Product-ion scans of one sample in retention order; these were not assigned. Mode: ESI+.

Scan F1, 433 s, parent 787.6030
184.075 100
783.571 25
784.578 19
787.609 15
185.077 7
785.572 4
125.001 4
186.080 3

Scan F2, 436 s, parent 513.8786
385.757 100
331.215 85
394.762 83
476.315 51
239.241 46
386.254 44
311.195 42
395.271 30
478.336 28
339.222 22
386.756 22
275.262 21
479.331 17
313.205 17

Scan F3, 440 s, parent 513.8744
476.315 100
394.765 85
385.754 81
331.219 77
329.202 58
478.326 55
311.197 54
479.335 46
395.263 46
386.256 37
257.251 33
275.258 33
313.203 31
477.317 29

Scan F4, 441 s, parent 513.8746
331.219 100
394.759 92
385.758 90
478.326 75
476.319 68
311.190 52
386.254 48
395.268 47
313.210 39
239.235 37
329.205 33
163.017 22
257.249 20
303.181 15

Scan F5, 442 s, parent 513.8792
394.764 100
331.217 98
478.328 65
385.757 51
476.316 47
311.195 46
329.205 44
257.249 26
395.258 25
313.210 25
303.190 20
386.265 20
477.323 19
479.329 17

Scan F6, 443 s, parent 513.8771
476.317 100
394.759 84
385.754 76
395.263 58
331.213 53
478.329 50
329.202 46
386.262 36
311.196 35
450.303 24
313.210 20
332.218 17
293.180 17
395.772 17

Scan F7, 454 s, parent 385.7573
331.218 100
311.188 84
385.762 57
329.200 46
313.203 33
86.098 30
332.220 27
338.335 21
339.221 19
383.246 18
383.278 17
312.187 17
293.176 17
331.174 16

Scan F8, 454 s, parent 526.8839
385.758 100
394.759 89
331.214 73
478.335 64
476.318 62
311.197 50
386.259 45
395.260 44
329.199 38
313.217 35
184.075 33
479.346 30
125.002 29
163.015 28

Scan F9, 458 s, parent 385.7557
331.218 100
311.192 85
329.201 64
313.206 38
198.968 32
385.761 32
338.348 24
339.221 20
184.077 20
293.179 20
383.288 19
163.017 18
295.197 14
125.001 13

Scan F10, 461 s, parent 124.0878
124.087 100
116.971 55
96.044 27

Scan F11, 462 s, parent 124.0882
124.087 100
78.035 34
80.044 28
84.959 19

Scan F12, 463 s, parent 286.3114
286.313 100
284.294 18
284.322 15
268.259 14
229.893 11
206.976 11
227.218 11
141.124 11
189.165 10
123.100 10
178.007 10
245.061 10
246.075 9
135.964 8

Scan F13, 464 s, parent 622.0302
622.030 100
540.009 12
619.370 10
393.955 8
175.152 8
290.926 8
454.747 8
248.919 8
274.935 8
478.014 8
247.929 8
337.071 7
270.931 7
279.038 7

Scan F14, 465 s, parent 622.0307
622.028 100
540.011 15
274.089 11
393.965 10
289.958 10
95.090 9
475.997 9
115.069 8
329.961 8
371.987 7
87.045 7
351.956 7
575.905 7
592.426 7

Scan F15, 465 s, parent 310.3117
310.316 100
118.101 12
293.278 11
156.005 10
153.164 10
129.112 9
169.058 9
275.271 9
172.954 8
272.270 8
111.115 8
139.114 8
262.912 7
97.107 7

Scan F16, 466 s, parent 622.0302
622.028 100
619.367 10
477.995 7
267.940 6
243.940 6
540.006 6
246.923 6
252.929 5
351.959 5
456.990 5
619.158 5
233.175 5
104.108 5
334.930 5

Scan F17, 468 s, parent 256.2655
256.265 100
85.103 8
191.913 6
244.145 5
205.214 5
181.147 5
195.139 5
237.149 5
233.900 4
83.073 4
240.270 4
184.977 3
239.250 3

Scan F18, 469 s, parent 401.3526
109.101 100
357.233 66
339.226 51
378.745 42
116.071 24
329.201 23
118.920 22
383.356 22
384.331 22
181.023 22
313.206 19
383.323 19
123.113 18
207.052 18

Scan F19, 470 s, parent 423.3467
423.345 100
343.192 20
171.031 13
378.702 13
175.011 12
195.076 11
331.220 11
173.138 11
364.292 11
391.735 10
95.084 10
97.101 10
305.146 10
337.730 10

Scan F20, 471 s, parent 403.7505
109.101 100
311.186 34
403.754 29
394.757 28
331.214 28
401.343 27
365.347 23
184.075 18
385.392 18
339.166 16
385.766 16
329.200 16
303.187 14
342.171 12

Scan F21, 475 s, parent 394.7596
382.263 100
157.017 85
303.183 77
331.219 74
184.075 69
381.310 62
86.099 59
381.725 56
163.019 54
189.007 52
321.205 52
329.162 51
367.197 51
371.748 51

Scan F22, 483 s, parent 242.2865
242.286 100
85.103 10

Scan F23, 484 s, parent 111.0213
97.010 100
88.008 58
106.016 44
105.998 22
98.006 21
100.113 20
109.021 18
91.006 16

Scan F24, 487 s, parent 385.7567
331.218 100
311.189 73
329.198 39
313.206 34
295.199 28
338.335 23
216.974 18
385.754 15
118.084 14
339.342 13
332.220 13
159.049 11
135.070 10
259.124 10

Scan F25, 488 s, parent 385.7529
331.218 100
311.192 90
329.203 86
86.097 48
338.339 39
331.190 38
312.198 32
313.207 28
205.131 26
383.454 26
184.071 25
294.183 23
332.229 21
314.217 20

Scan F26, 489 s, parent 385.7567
331.217 100
329.199 66
311.191 65
385.762 51
313.207 34
163.021 19
332.226 17
317.055 15
303.184 15
383.279 14
383.457 14
118.087 13
377.065 13
175.147 13

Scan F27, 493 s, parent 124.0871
124.088 100
116.971 24

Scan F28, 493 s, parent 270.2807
214.994 100
111.112 56
201.891 36
174.994 31

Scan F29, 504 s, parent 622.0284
622.027 100
540.011 12
287.947 11
619.377 11
558.011 10
413.972 8
153.003 7
95.086 7
351.965 6
479.208 6
605.361 6
357.247 6
522.961 6
353.097 6

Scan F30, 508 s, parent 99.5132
97.010 100
76.105 54
74.938 31

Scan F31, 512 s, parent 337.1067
337.107 100
165.000 11
252.276 10
140.149 10
313.115 10
273.193 9
153.994 8
224.997 8
144.981 7
288.856 7
335.212 6
253.073 5

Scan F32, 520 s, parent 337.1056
298.311 100
337.109 73
299.314 10
314.961 9
335.296 9
230.931 8
335.219 6
298.250 6
335.186 6
329.702 6
291.156 6
88.076 5
335.135 5
312.898 5

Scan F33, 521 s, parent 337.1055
337.104 100
298.302 38
335.145 15
299.313 10
334.191 8
249.187 7
291.234 7
235.094 6
335.222 6
312.879 6
298.259 5
297.844 5
292.821 4
300.126 4

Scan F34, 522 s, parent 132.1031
132.101 100
111.025 32
110.012 24
120.021 18
97.011 17
106.017 16
113.016 16
110.994 15
118.029 15
86.097 12
107.008 12
115.968 10
98.006 9

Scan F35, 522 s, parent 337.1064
337.102 100
298.310 74
180.915 13
223.099 11
335.124 11
184.074 9
232.206 7
236.236 7
302.173 6

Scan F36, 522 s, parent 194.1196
194.121 100
135.045 24
170.929 9
153.097 8
177.055 6

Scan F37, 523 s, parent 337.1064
337.104 100
298.313 59
135.007 16
256.267 13
335.219 10
293.046 9
317.152 7
171.032 7
221.200 6
131.003 6
335.108 6
298.212 5
299.313 5
309.923 5

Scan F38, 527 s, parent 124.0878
124.087 100
115.963 7

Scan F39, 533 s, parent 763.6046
184.075 100
760.583 29
185.078 12
761.587 11
759.573 6
186.079 3
763.601 3
125.001 3

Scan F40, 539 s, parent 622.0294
622.028 100
540.012 15
245.941 15
620.376 9
619.367 9
476.003 7
331.950 7
212.921 6
254.924 6
333.936 5
140.981 5
477.991 5
127.149 5
203.116 5

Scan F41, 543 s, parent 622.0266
622.024 100
558.009 11
620.370 10
329.956 9
619.377 8
208.925 8
87.045 8
245.937 6
351.971 6
247.940 6
457.980 6
163.948 6
533.302 6
167.936 6

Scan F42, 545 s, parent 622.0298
622.026 100
540.007 12
619.344 7
482.715 6
558.007 6
620.452 5
327.964 5
620.386 5
620.271 4
233.175 4
353.954 4
531.379 4
532.688 4
418.990 4

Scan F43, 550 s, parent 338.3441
321.312 100
304.305 63
97.099 49
115.097 49
81.069 48
240.248 39
303.313 38
111.115 33
139.147 32
254.241 32
106.990 31
221.171 31
114.091 30
128.102 29

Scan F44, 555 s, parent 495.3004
495.302 100
475.322 3
139.992 3
150.114 3
217.027 2
377.061 2
152.982 2
113.130 2
212.168 2
267.950 2
423.261 2
472.532 2
215.041 2
320.999 2

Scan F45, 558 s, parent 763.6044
184.075 100
760.583 18
185.078 9
761.588 7
763.610 4
759.577 3
125.001 3

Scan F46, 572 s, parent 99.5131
97.010 100
79.000 29
74.934 18
88.005 17

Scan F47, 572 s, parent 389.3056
389.305 100
387.201 10
184.073 7
313.224 7
380.159 5
118.921 5
149.016 4
218.117 4
382.096 4
263.146 3
387.112 3
352.248 3
387.273 3
245.101 3

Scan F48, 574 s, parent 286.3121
286.315 100
279.908 26
261.895 24
281.907 18
268.974 14
83.088 13
118.974 12
251.910 11
284.293 10
117.961 9
227.201 9
235.903 9
106.083 8
270.174 8

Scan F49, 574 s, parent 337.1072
337.105 100
296.332 33
109.104 30
111.120 26
88.075 25
329.275 25
238.969 23
314.842 23
299.173 22
324.883 19
93.070 18
307.291 18
317.103 16
335.095 15

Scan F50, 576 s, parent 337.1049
337.105 100
294.840 29
335.151 23
335.305 17
184.172 17
335.213 16
270.109 13
292.828 13
203.881 12
270.324 12
279.193 9
333.358 8

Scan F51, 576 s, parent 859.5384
599.502 100
184.075 65
208.003 45
600.508 42
859.532 24
856.576 20
673.527 16
313.279 14
856.506 13
677.544 12
313.251 11
305.982 11
651.530 11
857.582 11

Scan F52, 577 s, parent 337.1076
337.104 100
330.325 18
168.855 17
81.070 16
203.028 12
190.902 12
232.094 11
288.886 10
303.298 8
165.884 7
279.117 6

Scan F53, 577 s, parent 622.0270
622.032 100
619.375 17
620.357 9
247.923 9
393.978 9
81.070 6
229.916 6
540.013 5
619.312 5
351.957 5
270.029 4
274.938 4
289.949 4
618.424 4

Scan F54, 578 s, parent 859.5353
599.503 100
600.504 45
184.074 43
207.999 41
313.275 21
856.579 20
857.595 16
264.268 13
601.521 12
673.523 11
859.534 10
674.533 8
652.537 8
120.091 8

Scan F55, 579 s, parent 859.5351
599.504 100
600.509 38
184.074 36
207.999 29
859.532 18
313.279 15
520.508 15
264.268 14
673.510 14
601.515 12
282.283 11
651.536 11
857.588 11
305.983 9

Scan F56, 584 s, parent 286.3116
286.309 100
261.900 21
263.887 18
284.301 17
133.970 15
85.067 14
136.981 14
233.900 14
238.889 12
139.004 11
216.923 10
268.266 9
232.869 8
217.955 8

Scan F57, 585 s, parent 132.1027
132.105 100
109.019 33
97.011 29
111.022 26
86.096 25
98.009 20
88.006 13
120.033 11
103.059 10
74.933 8
116.966 6
85.867 6
118.028 6
121.964 6

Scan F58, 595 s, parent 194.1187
194.116 100
190.980 11

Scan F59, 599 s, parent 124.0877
124.090 100
115.964 8
116.975 5
107.060 5
106.027 4

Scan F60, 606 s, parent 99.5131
97.011 100
88.003 30
98.006 28

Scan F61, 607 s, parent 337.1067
337.104 100
309.916 15
85.104 13
142.017 11
205.167 11
235.097 11
335.289 11
293.175 11
82.943 10
125.107 10
150.987 10
207.869 8
335.258 8
247.910 7

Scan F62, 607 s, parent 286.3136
286.315 100
261.894 29
238.883 19
152.062 13
226.193 12
257.895 10
192.875 9
256.894 9
269.151 9
210.884 8
176.877 8
235.894 8
264.891 8
284.297 8

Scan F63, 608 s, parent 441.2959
441.301 100
87.040 11
169.996 10
86.096 9
357.184 9
371.237 9
438.469 9
340.323 8
81.070 8
198.999 8
397.247 8
267.269 8
119.956 8
173.901 8

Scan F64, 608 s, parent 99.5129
97.011 100
97.976 26
88.005 18

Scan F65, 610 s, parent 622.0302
622.030 100
619.370 20
540.011 13
573.377 13
287.952 10
125.104 10
210.923 10
285.956 7
349.965 7
361.916 7
265.949 6
184.966 6
266.936 6
393.982 6

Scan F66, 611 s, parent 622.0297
622.027 100
619.366 19
540.007 10
393.970 10
240.933 8
478.008 8
371.982 8
195.152 7
618.536 7
573.349 7
167.022 7
618.926 6
126.015 6
620.324 6

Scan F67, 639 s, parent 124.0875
124.087 100
116.973 11

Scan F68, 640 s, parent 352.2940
184.076 100
264.269 51
343.291 43
315.265 12
265.270 8
125.004 8
256.265 8
343.786 7
85.099 7
82.062 5
224.178 5
185.068 4
323.222 4
83.086 4

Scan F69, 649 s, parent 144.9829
121.967 100
144.984 65
118.964 16
123.962 14
76.932 5

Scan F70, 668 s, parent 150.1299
150.128 100
109.077 14
116.972 7
135.103 5

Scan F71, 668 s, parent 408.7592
184.071 100
367.203 91
340.193 85
357.167 85
331.223 78
398.677 76
355.202 70
203.019 67
405.408 65
351.187 63
159.036 61
341.171 61
189.007 59
339.143 59

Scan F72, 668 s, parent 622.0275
622.025 100
619.370 32
620.373 14
619.424 9
243.940 8
573.371 7
477.981 7
227.038 6
245.950 6
296.947 6
415.014 6
263.955 5
620.322 5
540.015 5

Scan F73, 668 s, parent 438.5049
438.504 100
244.263 18
404.758 18
367.203 18
405.753 11
351.195 10
191.011 8
87.044 7
372.208 7
143.001 6
173.007 6
349.192 6
352.189 6
176.988 6

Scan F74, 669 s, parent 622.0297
622.027 100
619.363 63
620.371 22
558.009 12
477.992 11
166.129 10
246.925 9
87.044 9
264.276 9
618.419 9
288.990 8
618.535 8
82.972 7
273.958 7

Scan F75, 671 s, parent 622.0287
622.028 100
619.365 65
477.992 11
620.372 11
264.279 8
609.819 7
204.979 6
246.917 6
81.033 5
212.922 5
540.008 5
261.909 5
360.258 5
85.100 5

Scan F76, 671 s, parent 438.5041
438.505 100
404.763 13
258.007 9
189.013 8
142.999 6
367.207 6
354.204 5
404.716 5
395.751 4
175.002 4
156.147 4
193.013 4
331.177 4
397.426 4

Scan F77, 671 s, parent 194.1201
194.119 100
135.047 41
152.079 11
117.090 10
136.056 10
151.096 5

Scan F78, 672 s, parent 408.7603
357.196 100
163.021 85
86.099 84
367.207 58
97.104 51
159.001 48
405.978 48
181.029 40
269.104 40
340.190 40
184.983 38
215.035 34
258.005 34
359.212 34

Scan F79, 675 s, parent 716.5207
575.505 100
184.076 54
716.518 52
576.506 36
577.520 12
713.504 7
714.494 7
237.220 6
578.523 5
308.299 5
311.260 5
575.431 4
575.368 4
109.103 4

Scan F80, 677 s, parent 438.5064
438.502 100
367.205 15
404.755 8
405.755 8
395.772 8
349.186 7
125.002 6
395.968 5
184.074 5
353.174 5
419.258 5
174.982 5
406.261 5
86.102 5

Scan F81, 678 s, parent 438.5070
438.505 100
404.750 7
184.072 6
244.260 6
367.193 6
189.011 5
297.133 4
223.978 4
368.199 4
406.750 4
200.936 4
405.758 4
184.980 4
190.983 4

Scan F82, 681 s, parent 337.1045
337.106 100
335.215 18
180.979 11
291.199 10
115.040 6

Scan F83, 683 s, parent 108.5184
108.519 100
99.511 33
98.013 11

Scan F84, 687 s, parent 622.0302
622.034 100
619.370 66
620.371 19
273.197 13
248.914 12
413.979 12
540.004 11
558.007 10
478.322 9
475.994 9
334.952 8
244.164 8
311.939 8
603.273 8

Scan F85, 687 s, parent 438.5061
438.508 100
163.017 8
184.038 5
331.176 5
405.259 5
193.024 5
404.758 5
313.108 4
368.208 4
369.195 4
120.941 4
277.170 4
187.985 4
193.049 4

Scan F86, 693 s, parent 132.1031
111.023 100
132.105 98
86.096 48
121.966 27
109.021 26
106.016 21
115.964 20
118.025 19
97.009 13
92.949 11
112.016 9
107.008 8
109.048 6
118.966 6

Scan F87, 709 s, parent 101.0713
101.071 100
98.511 8

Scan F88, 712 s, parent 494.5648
494.566 100
87.044 8
492.471 6
492.319 4
272.304 4
487.813 3
242.256 3
491.237 3
252.874 3
318.179 3
361.801 3
428.799 3
184.069 3
391.075 3

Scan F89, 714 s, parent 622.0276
622.026 100
619.368 87
87.045 38
620.379 29
539.995 19
287.189 12
258.152 10
552.325 10
145.093 9
573.354 8
258.116 8
394.246 8
515.321 8
586.336 7

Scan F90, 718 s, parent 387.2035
387.200 100
385.262 71
341.184 16
121.077 11
340.351 11
339.343 11
384.192 10
190.899 10
121.065 10
369.222 10
151.151 7
116.973 7
213.091 6
384.956 5

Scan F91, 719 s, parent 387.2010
387.205 100
385.259 37
385.291 32
341.199 20
385.221 18
107.083 10
361.219 9
341.129 8
385.330 8
384.982 8
208.954 8
348.023 8
133.977 7
369.281 6

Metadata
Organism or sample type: Mus musculus
Mass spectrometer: maXis
Study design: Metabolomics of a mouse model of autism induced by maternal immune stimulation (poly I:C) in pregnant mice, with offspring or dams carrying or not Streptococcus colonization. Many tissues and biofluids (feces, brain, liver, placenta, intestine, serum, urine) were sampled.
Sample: material: fetal brain; treatment: poly I:C, no Streptococcus
Study: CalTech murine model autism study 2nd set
